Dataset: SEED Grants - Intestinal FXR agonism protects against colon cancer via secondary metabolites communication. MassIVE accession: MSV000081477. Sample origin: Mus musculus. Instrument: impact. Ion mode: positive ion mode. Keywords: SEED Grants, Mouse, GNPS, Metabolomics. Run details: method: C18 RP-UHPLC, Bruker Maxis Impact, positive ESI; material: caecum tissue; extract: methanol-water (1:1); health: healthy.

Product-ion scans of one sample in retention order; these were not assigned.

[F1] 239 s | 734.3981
strong (>30%): 120.0836 233.1643
medium (5-30%): 116.0681 136.0735 142.0499 201.1211 226.1178 234.1710 241.0852 245.1314 261.1611 285.1549 294.1847 339.1360 367.1628 471.2439 664.3729 734.3951

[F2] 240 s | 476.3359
strong (>30%): 476.3341
medium (5-30%): 120.0823 130.0484 161.0955 171.1133 188.1045 197.1159 201.1266 202.1241 211.1425 245.0954 246.1071 253.1855 268.0901 272.1667 318.1890 324.1263 474.1536

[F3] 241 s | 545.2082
strong (>30%): 110.0711 156.0768 159.0939 183.1019 197.1203
medium (5-30%): 111.0751 120.0784 129.1042 130.0866 136.0750 147.1101 188.0699 196.1114 269.1281 309.0923 342.1233 422.6988 529.3786

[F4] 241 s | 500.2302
strong (>30%): 197.1176
medium (5-30%): 196.1116 198.1216
weak (<5%): 129.1000

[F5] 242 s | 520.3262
strong (>30%): 114.0543 197.1163
medium (5-30%): 84.0832 110.0723 115.0573 120.0782 136.0764 183.1481 184.0869 217.0947 225.1116 269.0871 273.1157 324.2118 414.3364 503.4213 518.4312 520.3296

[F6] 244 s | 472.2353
strong (>30%): 183.1021
medium (5-30%): 182.0941 184.1051
weak (<5%): 138.0895 155.0812 181.0872 272.1225 373.1535

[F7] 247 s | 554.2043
strong (>30%): 263.0585
medium (5-30%): 183.1028 197.1170 262.0538 264.0606 265.0642
weak (<5%): 173.1282 180.0983 182.1013 198.1194 213.1599 215.1392 221.0957 411.1579 431.3117 518.3707 536.2479 552.2998

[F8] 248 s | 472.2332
strong (>30%): 183.1021
medium (5-30%): 182.0959 184.1054

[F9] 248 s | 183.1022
strong (>30%): 166.0744 181.0867 183.1025
medium (5-30%): 116.0587 153.0686 154.0774 164.0631 165.0698 167.0747 168.0790 169.0793 180.0809
weak (<5%): 140.0583 144.0770 155.0851 156.0815 157.0875 168.0593

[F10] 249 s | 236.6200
strong (>30%): 183.1013
medium (5-30%): 165.0686 166.0753 167.0815 181.0867 182.0952 184.1091 199.0739
weak (<5%): 147.0670 152.0602 154.0714 156.0805 160.0731 163.0602 168.0777 169.0853 185.1086 200.0764

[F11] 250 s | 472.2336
strong (>30%): 183.1019
medium (5-30%): 182.0958 184.1052

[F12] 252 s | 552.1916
strong (>30%): 183.1020 263.0582
medium (5-30%): 182.0949 184.1054 262.0521 264.0598
weak (<5%): 265.0588 272.1263 549.4017 550.4083

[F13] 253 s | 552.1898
strong (>30%): 183.1023 263.0595
medium (5-30%): 159.1113 182.0961 184.1074 262.0536 264.0652 549.3931
weak (<5%): 181.0846 197.1176 211.1321 265.0552 463.2345 534.1877 550.3821

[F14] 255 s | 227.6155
strong (>30%): 183.1020
medium (5-30%): 77.0668 145.0512 146.0654 165.0682 166.0732 167.0830 168.0825 169.0850 172.0384 181.0841 181.1047 182.1007 183.1384 184.1075 199.0737
weak (<5%): 96.0904 196.0922

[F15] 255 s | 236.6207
strong (>30%): 183.1021
medium (5-30%): 92.0541 144.0430 146.0598 166.0763 167.0799 172.0387 181.0875 182.0959 184.1074 199.0746
weak (<5%): 116.0495 156.0815 165.0699 168.0782 170.0949 180.0820 200.0742

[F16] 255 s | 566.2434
strong (>30%): 195.1034 196.1105 211.1339 277.0736
medium (5-30%): 136.0772 159.0763 183.0987 197.1188 200.1384 210.1285 212.1392 276.0692 278.0765 447.2769 463.2345 484.2346 563.3521 564.3765

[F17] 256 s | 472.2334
strong (>30%): 183.1022
medium (5-30%): 182.0960 184.1056

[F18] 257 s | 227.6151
strong (>30%): 166.0752 183.1029
medium (5-30%): 91.0507 100.0247 116.0517 117.0615 118.0401 144.0432 145.0484 154.9825 165.0676 167.0808 168.0743 180.0684 181.0921 182.0937 184.1032 199.0718

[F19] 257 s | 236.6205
strong (>30%): 183.1027
medium (5-30%): 116.0513 166.0757 167.0777 172.0398 181.0868 182.0954 184.1060 199.0726
weak (<5%): 79.0528 92.0559 128.0500 140.0594 144.0448 146.0604 165.0717 198.0719 200.0756

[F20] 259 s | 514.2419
strong (>30%): 211.1333
medium (5-30%): 183.1012 197.1190 210.1258 211.0973 212.1361
weak (<5%): 175.1206 210.0905 225.1069 227.1259 472.2812 480.1947 511.3480

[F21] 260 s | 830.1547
strong (>30%): 104.0530 129.1017 187.1439 201.1232 215.1395 240.1342 260.1056 373.1869 613.4407 750.4963
medium (5-30%): 86.0966 110.0700 120.0800 243.0817 251.1446 344.1779 500.3531 520.2515

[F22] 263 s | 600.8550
strong (>30%): 187.0708 244.0920 270.1825 278.1534 311.1718 357.1770
medium (5-30%): 141.0651 143.1176 147.1132 159.0759 185.1272 242.1495 286.1369 329.1816 355.2325 391.2355 454.3023 547.3246

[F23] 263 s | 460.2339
strong (>30%): 197.1175
medium (5-30%): 182.0980 183.1045 196.1126 198.1220
weak (<5%): 184.1040 211.0978 211.1327

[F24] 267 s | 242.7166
strong (>30%): 183.1021 197.1198
medium (5-30%): 182.0938 184.1071 198.1208
weak (<5%): 128.0481 145.0543 155.0829 163.0576 165.0756 166.0766 167.0772 168.0863 169.0882 180.0777 181.0884 196.1079 200.1092

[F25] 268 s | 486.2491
strong (>30%): 197.1178
medium (5-30%): 196.1116 198.1212

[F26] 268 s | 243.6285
strong (>30%): 183.1020 197.1182
medium (5-30%): 182.0950 184.1050
weak (<5%): 143.0698 146.0593 163.0633 165.0646 167.0816 169.0882 171.0950 180.0826 181.0887 196.1124 198.1228

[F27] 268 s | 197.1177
strong (>30%): 155.0828 182.0945 197.1183
medium (5-30%): 153.0690 154.0759 156.0865 166.0790 167.0807 168.0915 180.0813 181.0882 183.0964 195.1027
weak (<5%): 91.0821 94.9451 157.0932 165.0654 176.0302

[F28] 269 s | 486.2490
strong (>30%): 197.1176
medium (5-30%): 196.1116 198.1211
weak (<5%): 183.1013

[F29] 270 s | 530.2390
strong (>30%): 225.1127
medium (5-30%): 183.1029 184.0873 224.1070 226.1169
weak (<5%): 110.0705 182.0957

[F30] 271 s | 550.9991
strong (>30%): 86.0954 110.0709 129.1026 131.0807 147.1125 178.1365 260.2004 263.0602 284.1987 395.1999 531.3884 532.3940 549.3983
medium (5-30%): 130.0848 159.0751 183.0994 195.0865 282.1198

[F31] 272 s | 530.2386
strong (>30%): 225.1131
medium (5-30%): 155.0883 182.0946 183.1020 224.1086 226.1194 285.1344 397.3108
weak (<5%): 110.0680 125.0781 144.0813 184.1031 197.1205 204.1341 241.1414 289.1547 300.1548 528.3346

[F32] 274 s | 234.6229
strong (>30%): 182.0941 183.1010 197.1168
medium (5-30%): 81.0704 90.0397 91.0483 147.0894 163.0659 165.0710 167.0715 170.0746 172.0396 174.0491 181.0894 182.0397 184.1109 185.1100 196.1127

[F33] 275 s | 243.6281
strong (>30%): 183.1024 197.1183
medium (5-30%): 99.0626 144.0444 170.0764 172.0397 181.0871 182.0950 184.1074 196.1114 198.1218
weak (<5%): 91.0487 129.0572 146.0627 163.0638 166.0730 180.0791 200.1062

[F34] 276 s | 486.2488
strong (>30%): 197.1177
medium (5-30%): 196.1114 198.1210

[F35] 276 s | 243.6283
strong (>30%): 183.1022 197.1173
medium (5-30%): 153.0634 166.0751 167.0789 172.0407 181.0869 182.0967 184.1049 196.1122 198.1203 201.1081 226.2189
weak (<5%): 91.0504 116.0526 120.0449 142.1239 171.1012

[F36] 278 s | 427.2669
strong (>30%): 355.2614 427.2642
medium (5-30%): 109.1018 121.0988 145.1034 149.1311 157.1068 159.1184 175.1145 183.1168 185.1281 213.1615 243.1703 247.1705 253.1994 273.1943 320.2403 373.2751

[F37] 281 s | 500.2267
strong (>30%): 197.1171 211.0964 211.1331
medium (5-30%): 183.1029 210.0895 212.0990 212.1377
weak (<5%): 182.0953 184.0853 196.1135 198.1206 210.1268

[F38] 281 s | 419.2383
strong (>30%): 419.2377
medium (5-30%): 109.0987 155.0857 183.1128 185.0937 197.1303 199.1472 417.2291
weak (<5%): 86.0967 131.0858 151.1114 184.1315 239.0768 247.1373 251.1050 329.2164 345.2425 401.2191

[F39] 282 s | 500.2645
strong (>30%): 197.1177 211.1332
medium (5-30%): 210.1270 212.1366 500.2635
weak (<5%): 196.1109 198.1215

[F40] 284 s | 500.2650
strong (>30%): 197.1180 211.1337
medium (5-30%): 196.1117 198.1212 210.1273 211.0975 212.1370 500.2653
weak (<5%): 212.1007

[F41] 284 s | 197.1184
strong (>30%): 155.0844 182.0946 197.1178
medium (5-30%): 107.0493 115.0544 152.0629 154.0763 156.0896 165.0729 166.0745 167.0880 168.0884 169.0593 180.0865 181.0866 195.1029
weak (<5%): 128.0644 183.0986

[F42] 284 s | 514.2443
strong (>30%): 183.1021 225.1131
medium (5-30%): 184.0860 224.1065 226.1159
weak (<5%): 182.0972

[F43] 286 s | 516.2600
strong (>30%): 225.1129
medium (5-30%): 93.0739 183.1049 184.0898 184.1011 197.1217 211.0977 224.1049 226.1166
weak (<5%): 108.0466 117.0719 140.0660 182.0998 185.0886 326.1625 347.2599 381.2145 394.7203

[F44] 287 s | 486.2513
strong (>30%): 197.1188
medium (5-30%): 196.1124 198.1219

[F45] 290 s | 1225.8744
strong (>30%): 355.2648 373.2753
medium (5-30%): 337.2548 356.2684 374.2786 391.2840
weak (<5%): 243.1332 357.2684 371.2634 375.2790 392.2887 409.2936 431.2807 817.5881

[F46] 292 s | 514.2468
strong (>30%): 225.1139
medium (5-30%): 183.1035 184.0867 224.1072 226.1173
weak (<5%): 182.0962

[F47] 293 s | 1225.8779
strong (>30%): 355.2645 373.2750
medium (5-30%): 337.2543 356.2672 374.2783 391.2856
weak (<5%): 375.2822 392.2930 817.5869

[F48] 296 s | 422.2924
strong (>30%): 335.2371 353.2496 371.2579 422.2962
medium (5-30%): 123.0843 145.0973 147.1191 159.1181 185.1305 197.1350 199.1468 211.1495 213.1632 225.1618 239.1784 354.2533 389.2702 407.2874

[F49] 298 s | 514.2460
strong (>30%): 225.1131
medium (5-30%): 184.0865 224.1072 226.1169 447.2437 465.2528
weak (<5%): 183.1030 211.0972 211.1332 233.1510 429.2330 448.2431 466.2544 483.2638 484.2737

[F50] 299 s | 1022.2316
strong (>30%): 355.2634 373.2723 391.2838
medium (5-30%): 129.1023 136.0770 183.1017 229.1197 263.0599 337.2533 356.2693 357.2690 374.2758 392.2890 817.5842
weak (<5%): 204.0905 300.1553 319.2447 375.2837

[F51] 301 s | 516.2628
strong (>30%): 183.1023 225.1137
medium (5-30%): 184.0869 224.1076 226.1170
weak (<5%): 182.0967 185.0926

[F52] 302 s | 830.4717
strong (>30%): 120.0809 129.1008 136.0749 199.1814 227.1756 244.0922 343.1615 357.1739
medium (5-30%): 86.0972 110.0718 169.1351 201.1209 215.1376 358.1843 748.9262 749.4317 749.9283 830.4637

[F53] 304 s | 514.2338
strong (>30%): 225.1134
medium (5-30%): 95.0846 107.0893 131.0840 133.0648 136.0755 147.1136 183.0804 183.1030 184.0883 185.0895 197.1308 199.1147 224.1067 226.1158 253.2275 255.1341 512.3720

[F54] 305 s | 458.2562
strong (>30%): 183.1027
medium (5-30%): 182.0975 184.1057
weak (<5%): 179.0928

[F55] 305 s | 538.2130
strong (>30%): 183.1030 263.0601
medium (5-30%): 179.0929 182.0982 184.1058 264.0613
weak (<5%): 262.0539

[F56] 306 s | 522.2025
strong (>30%): 105.0688 130.0501 132.0995 145.1031 147.0784 147.1170 159.1181 169.1032 207.1244 321.2613 339.2704 340.2749 485.3399
medium (5-30%): 123.0256 151.9805 181.1062 231.1736 486.3408

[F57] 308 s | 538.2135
strong (>30%): 183.1026
medium (5-30%): 166.0538 182.0962 184.1058 263.0601 264.0635
weak (<5%): 265.0578 440.3186 504.3162

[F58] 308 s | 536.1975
strong (>30%): 183.1026 263.0598
medium (5-30%): 182.0960 184.1060
weak (<5%): 262.0545 264.0616

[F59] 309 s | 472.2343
strong (>30%): 199.0977 274.1452
medium (5-30%): 111.0243 131.0850 146.0616 164.0694 183.1035 198.0944 200.1012 207.1211 256.1343
weak (<5%): 117.0680 121.0998 123.0303 163.1164 171.1038 184.1100 237.0956

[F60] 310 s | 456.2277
strong (>30%): 183.1029 207.1207
medium (5-30%): 123.0263 137.0413 181.1030 182.0966 184.1056 208.1250 219.0848 335.2031
weak (<5%): 93.0708 105.0712 131.0869 159.1164 177.0732 191.0897 237.0968 273.1669

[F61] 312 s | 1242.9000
strong (>30%): 355.2639 373.2744 426.3220 817.5842
medium (5-30%): 356.2668 374.2774 391.2853 427.3252 431.2774 799.5747 818.5873 819.5907 834.6108
weak (<5%): 375.2809 392.2878 428.3270 800.5776 839.5675

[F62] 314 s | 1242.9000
strong (>30%): 355.2648 373.2756 426.3228
medium (5-30%): 101.0724 120.0818 136.0764 138.0573 168.0639 183.1041 186.0804 204.0878 356.2685 374.2741 427.3297 431.2819 817.5888 818.5793 839.5538

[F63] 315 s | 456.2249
strong (>30%): 183.1029
medium (5-30%): 123.0264 182.0967 184.1060 207.1205
weak (<5%): 111.0272 151.0580 237.0957

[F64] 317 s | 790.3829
strong (>30%): 105.0702 121.0652 267.1227 387.1805 409.1644
medium (5-30%): 106.0737 129.0553 147.0645 388.1847 403.2479 410.1621
weak (<5%): 93.0703 111.0446 122.0699 129.1019 268.1236 401.2286 402.2363

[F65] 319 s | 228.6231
strong (>30%): 166.0764 183.1033
medium (5-30%): 128.0467 139.0535 143.0706 146.0590 147.0439 163.0582 164.0706 165.0682 167.0793 168.0803 169.0916 180.0811 181.0880 182.0990 184.1096 199.0761

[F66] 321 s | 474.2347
strong (>30%): 113.0964 131.0849 133.0995 145.1033 147.1181 157.1017 173.1337 175.1119 183.1066 193.1248 207.1209
medium (5-30%): 105.0702 119.0859 140.0672 149.0962 173.0954 181.1044 285.2184

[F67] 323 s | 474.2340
strong (>30%): 472.3038
medium (5-30%): 131.0843 133.1022 137.0407 147.1160 157.1003 173.1324 175.1116 181.1042 183.1029 207.1187 243.2076 303.2331 397.2707 398.2726 431.2502 449.2578 454.2920

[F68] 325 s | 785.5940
strong (>30%): 357.2787
medium (5-30%): 86.0970 110.0687 120.0806 129.1034 135.1161 136.0727 149.1286 161.1341 199.1073 215.1791 243.1352 243.2096 335.2135 339.2676 358.2827 472.3067 473.3040

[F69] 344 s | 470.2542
strong (>30%): 197.1176
medium (5-30%): 183.1031 196.1115 198.1214

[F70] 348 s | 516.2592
strong (>30%): 225.1119 241.1066
medium (5-30%): 117.0662 126.9451 148.0761 179.0952 183.1018 184.0891 197.1173 199.0948 224.1094 226.1139 242.1105 258.1481 275.1454 276.1563 465.2549 500.3373

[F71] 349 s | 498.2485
strong (>30%): 183.1027 225.1130
medium (5-30%): 184.0874 226.1161
weak (<5%): 140.0804 149.0571 181.0961 185.0886 197.1157 211.1342 211.2054 217.0904 224.1054 239.0699 249.1322 318.1882 427.1949 495.2302

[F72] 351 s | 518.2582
strong (>30%): 197.1182
medium (5-30%): 196.1116 198.1205

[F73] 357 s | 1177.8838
strong (>30%): 357.2786 358.2815
medium (5-30%): 339.2676 375.2886 376.2922 767.5806 785.5916 786.5944
weak (<5%): 340.2715 359.2847 393.2993 768.5845 787.5972

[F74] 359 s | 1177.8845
strong (>30%): 357.2780
medium (5-30%): 339.2676 358.2815 375.2885 785.5910 786.5950
weak (<5%): 359.2845 376.2923 767.5801
